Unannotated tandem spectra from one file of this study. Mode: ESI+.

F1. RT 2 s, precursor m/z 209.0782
strong (>30%): 209.0786
weak (<5%): 60.0610 66.9276 66.9944 149.0601 149.0964 151.0754 153.0914 178.8456 191.0680

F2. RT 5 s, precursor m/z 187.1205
strong (>30%): 84.9604 175.0016 187.1209
medium (5-30%): 56.9657 64.9674 70.0661 102.9709 115.0069 160.9863 173.0200 173.0489 176.9809
weak (<5%): 69.0173

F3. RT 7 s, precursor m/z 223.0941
strong (>30%): 223.0943
medium (5-30%): 84.9603 163.0732 205.0835
weak (<5%): 51.9605 55.9910 58.0110 77.0642 84.0815 106.0792 125.0214 146.0628

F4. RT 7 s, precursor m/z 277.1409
strong (>30%): 277.1415
medium (5-30%): 221.1177 235.1694 262.9287
weak (<5%): 56.9655 97.0007 110.9231 119.1439 125.0004 133.0946 139.9922 203.1042

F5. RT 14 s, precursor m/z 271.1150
strong (>30%): 84.9604 123.0420 197.0789 271.1152
medium (5-30%): 57.0708 64.9587 64.9782 90.9147 102.1283 110.0538 120.0281 156.1531 164.1640 186.2223 205.2539 226.8815 260.9337

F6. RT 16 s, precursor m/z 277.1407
strong (>30%): 277.1412
medium (5-30%): 262.9290
weak (<5%): 78.9583 84.9604 110.9558 133.9997 148.1273 221.1174 234.7289 274.0804

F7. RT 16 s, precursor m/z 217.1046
strong (>30%): 217.1049
medium (5-30%): 80.9486 84.9603
weak (<5%): 84.1067 90.9773 100.0185 157.0261 213.8848

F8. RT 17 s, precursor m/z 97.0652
strong (>30%): 56.9431 72.9379 97.0654
medium (5-30%): 55.0551 55.9353 69.0706 79.0550 90.9483
weak (<5%): 55.0187 55.9462 56.9657 67.0550

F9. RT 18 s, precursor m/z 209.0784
strong (>30%): 209.0787
medium (5-30%): 167.1069
weak (<5%): 57.0443 57.0708 83.0863 85.9637 86.9031 110.9060 121.1019 149.0963 151.0753 153.0914 163.1121 181.2040 191.0685

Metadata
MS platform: Q Exactive
Study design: A plate of chemical standards run on a Q Exactive to build reference MS/MS spectra for the GNPS library using the MSMS-Chooser workflow. Each well holds a different standard, so there is no experimental comparison.
Preparation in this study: Chemical standards in a 96-well plate, analysed by LC-MS/MS on a Q Exactive, positive mode (p).
Sample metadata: method: Q Exactive, positive mode, LC-MS/MS; run type: standard
Title: MSMS-Chooser - GNPS00006
